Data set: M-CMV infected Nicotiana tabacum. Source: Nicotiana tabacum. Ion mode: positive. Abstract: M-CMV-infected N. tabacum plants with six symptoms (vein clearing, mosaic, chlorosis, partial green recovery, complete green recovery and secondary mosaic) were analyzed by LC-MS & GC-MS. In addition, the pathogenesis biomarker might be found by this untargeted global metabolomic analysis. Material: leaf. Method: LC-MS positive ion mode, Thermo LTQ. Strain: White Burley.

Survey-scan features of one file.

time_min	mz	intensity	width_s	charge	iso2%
3.92	390.3	4.4e4	2	-	-
3.92	217.1	4.4e4	6	-	-
3.92	467.5	3.0e4	3	-	-
3.92	453.3	1.9e4	6	-	-
3.92	482.4	1.7e4	6	-	-
3.92	619.5	1.6e4	3	-	-
3.93	389.5	4.8e4	3	-	-
3.93	468.4	1.9e4	2	-	-
3.93	388.6	1.9e4	3	-	-
3.93	518.3	1.8e4	3	-	-
3.93	604.4	1.5e4	11	-	-
3.94	519.2	4.8e4	2	-	-
3.94	541.5	1.9e4	4	1	-
3.94	282.1	1.9e4	3	-	-
3.94	319.2	4.7e4	2	-	-
3.94	362.3	3.0e4	3	-	-
3.94	414.4	2.4e4	3	-	-
3.94	363.2	1.5e4	2	-	-
3.94	341.3	1.5e4	3	-	-
3.95	86.4	3.0e4	5	-	-
3.95	477.5	2.9e4	3	-	-
3.95	340.3	2.3e4	2	-	-
3.95	361.4	1.4e4	3	-	-
3.96	351.1	6.4e4	1	-	-
3.96	356.3	5.4e4	2	-	-
3.96	352.0	3.4e4	1	1	-
3.96	317.3	3.0e4	2	-	-
3.96	318.2	2.7e4	3	-	-
3.96	357.3	2.7e4	2	-	-
3.96	334.3	1.4e4	3	-	-
3.96	354.3	1.4e4	2	-	-
3.96	306.1	4.3e4	2	1	19
3.96	333.3	3.1e4	3	-	-
3.96	355.3	2.7e4	2	-	-
3.96	399.3	2.5e4	2	-	-
3.96	310.2	2.1e4	2	-	-
3.96	490.0	1.7e4	2	-	-
3.96	350.4	1.6e4	2	-	-
3.96	293.3	1.5e4	2	-	-
3.96	421.1	1.4e4	2	-	-
3.97	169.1	4.8e4	41	-	-
3.97	238.2	2.6e4	2	-	-
3.97	489.6	2.5e4	5	-	-
3.97	837.3	1.7e4	4	1	-
3.97	790.0	1.6e4	3	-	-
3.98	218.1	5.1e4	2	-	-
3.98	524.4	2.3e4	2	1	-
3.98	840.3	2.2e4	3	-	-
3.98	406.2	1.6e4	2	-	-
3.99	627.9	1.7e4	2	1	-
3.99	627.2	7.5e4	2	-	-
3.99	604.1	7.0e4	2	-	-
3.99	473.5	3.9e4	2	-	-
3.99	388.3	1.8e4	5	-	-
3.99	527.4	1.7e4	3	-	-
3.99	982.6	1.7e4	4	-	-
3.99	606.2	1.7e4	4	-	-
3.99	405.2	1.5e4	5	-	-
4.00	474.2	7.6e4	2	-	-
4.00	457.2	4.5e4	3	1	-
4.00	479.4	4.0e4	2	-	-
4.00	623.9	3.7e4	2	-	-
4.00	323.4	3.2e4	2	-	-
4.00	262.2	2.8e4	2	-	-
4.00	494.4	2.6e4	3	-	-
4.00	529.2	2.1e4	5	-	-
4.00	402.3	1.5e4	3	-	-
4.00	497.3	1.4e4	3	-	-
4.01	212.0	5.6e4	2	-	-
4.01	295.3	3.5e4	6	-	-
4.01	213.1	3.5e4	6	-	-
4.01	624.6	3.1e4	2	-	-
4.01	398.5	1.9e4	3	-	-
4.01	822.6	2.9e4	2	-	-
4.01	430.9	2.5e4	2	1	-
4.01	290.0	2.2e4	3	-	-
4.01	294.3	2.2e4	7	-	-
4.01	506.3	1.5e4	11	-	-
4.02	839.8	4.5e4	3	1	-
4.02	522.5	1.6e4	3	-	-
4.02	452.3	1.6e4	3	-	-
4.02	511.6	1.5e4	5	-	-
4.02	289.3	1.4e4	4	-	-
4.03	282.1	6.4e4	2	1	-
4.03	308.1	4.7e4	2	-	-
4.03	346.3	4.5e4	2	1	-
4.03	226.3	3.1e4	3	-	-
4.03	413.4	3.0e4	4	-	-
4.03	366.3	1.9e4	2	-	-
4.03	408.3	1.8e4	3	-	-
4.03	225.2	7.5e4	2	-	-
4.03	224.1	6.8e4	3	-	-
4.03	247.2	2.8e4	3	-	-
4.03	313.3	1.8e4	3	-	-
4.04	90.1	4.0e4	92	-	-
4.04	147.1	2.5e4	36	-	-
4.05	473.3	2.1e4	3	-	-
4.06	246.1	5.8e4	3	-	-
4.06	368.4	2.4e4	4	-	-
4.06	251.3	2.2e4	2	-	-
4.06	604.9	1.6e4	3	-	-
4.06	877.8	1.5e4	3	-	-
4.06	503.3	1.4e4	2	-	-
4.06	876.1	1.4e4	3	-	-
4.06	622.2	3.9e4	4	1	-
4.06	840.5	3.0e4	3	1	-
4.06	441.3	2.1e4	4	1	-
4.06	373.3	1.8e4	5	-	-
4.06	843.6	1.7e4	4	-	-
4.06	369.3	1.6e4	6	-	-
4.06	805.4	1.5e4	5	1	-
4.06	436.3	1.4e4	6	-	-
4.07	192.1	4.6e4	2	-	-
4.07	317.2	2.6e4	2	-	-
4.07	318.2	2.5e4	2	-	-
4.07	539.3	2.5e4	3	1	-
4.07	335.2	1.7e4	5	-	-
4.07	297.1	1.6e4	7	-	-
4.07	523.5	1.6e4	3	-	-
4.08	534.2	4.9e4	4	1	-
4.08	837.4	1.7e4	4	-	-
4.09	397.4	2.6e4	2	1	-
4.09	282.1	2.1e4	2	-	-
4.09	981.5	1.9e4	2	1	-
4.11	405.8	1.9e4	4	-	-
4.12	249.2	4.1e4	2	1	-
4.12	840.1	3.9e4	2	1	-
4.12	536.2	3.9e4	3	-	-
4.12	790.5	2.5e4	3	-	-
4.12	269.2	2.2e4	3	-	-
4.12	836.5	2.0e4	3	-	-
4.12	469.4	1.4e4	4	-	-
4.12	268.1	4.0e4	2	-	-
4.12	457.4	2.0e4	2	-	-
4.12	664.5	1.9e4	2	-	-
4.12	419.4	1.8e4	3	-	-
4.13	86.4	4.7e4	3	-	-
4.13	296.0	4.1e4	11	-	-
4.13	298.2	3.9e4	2	-	-
4.13	315.3	1.8e4	3	-	-
4.15	500.2	1.6e4	9	-	-
4.15	404.4	1.4e4	4	-	-
4.15	248.1	2.3e4	2	-	-
4.15	363.3	2.0e4	3	1	-
4.15	251.2	1.9e4	3	-	-
4.15	434.4	1.4e4	4	-	-
4.17	478.3	2.2e4	2	-	-
4.17	492.4	1.8e4	4	-	-
4.18	548.2	5.2e4	2	-	-
4.18	549.2	4.8e4	2	1	-
4.18	752.0	3.9e4	3	1	-
4.18	520.2	3.8e4	2	1	-
4.18	309.3	2.7e4	3	-	-
4.18	525.4	2.5e4	2	-	-
4.18	553.5	2.2e4	3	-	-
4.18	340.3	1.9e4	3	-	-
4.18	822.2	1.8e4	3	-	-
4.18	806.2	1.5e4	2	1	-
4.18	394.5	1.5e4	3	-	-
4.18	560.4	1.5e4	8	-	-
4.18	519.2	1.4e4	10	-	-
4.18	505.4	3.5e4	4	1	-
4.18	389.3	3.2e4	3	-	-
4.18	216.2	3.0e4	3	-	-
4.18	299.3	2.7e4	3	-	-
4.18	805.6	2.1e4	5	-	-
4.19	241.2	5.5e4	2	-	-
4.19	606.3	2.8e4	2	1	-
4.19	242.2	2.6e4	2	-	-
4.19	397.4	2.4e4	2	1	-
4.19	499.4	2.3e4	3	-	-
4.19	482.4	2.2e4	5	-	-
4.19	503.5	2.2e4	2	-	-
4.19	375.2	1.8e4	3	-	-
4.19	330.3	1.6e4	4	-	-
4.19	670.3	1.4e4	3	-	-
4.20	395.3	2.7e4	5	-	-
4.20	331.3	2.2e4	4	-	-
4.20	487.2	1.3e4	6	-	-
4.20	368.3	2.0e4	2	-	-
4.20	836.3	1.4e4	2	-	-
4.21	556.2	1.9e4	4	-	-
4.21	791.5	1.7e4	4	-	-
4.22	402.1	6.4e4	2	1	-
4.22	407.2	6.3e4	2	1	-
4.22	226.2	5.9e4	2	-	-
4.22	218.2	3.7e4	3	-	-
4.22	536.2	3.0e4	2	-	-
4.22	904.2	2.1e4	2	-	-
4.22	541.5	1.9e4	4	-	-
4.22	744.3	1.7e4	6	-	-
4.22	644.3	1.5e4	7	-	-
4.22	471.6	1.4e4	2	-	-
4.22	495.4	1.4e4	9	-	-
4.22	105.2	4.2e4	12	-	-
4.22	555.9	2.5e4	3	-	-
4.22	341.4	2.0e4	5	-	-
4.22	240.3	1.9e4	5	-	-
4.22	231.2	1.7e4	19	-	-
4.22	897.9	1.6e4	5	-	-
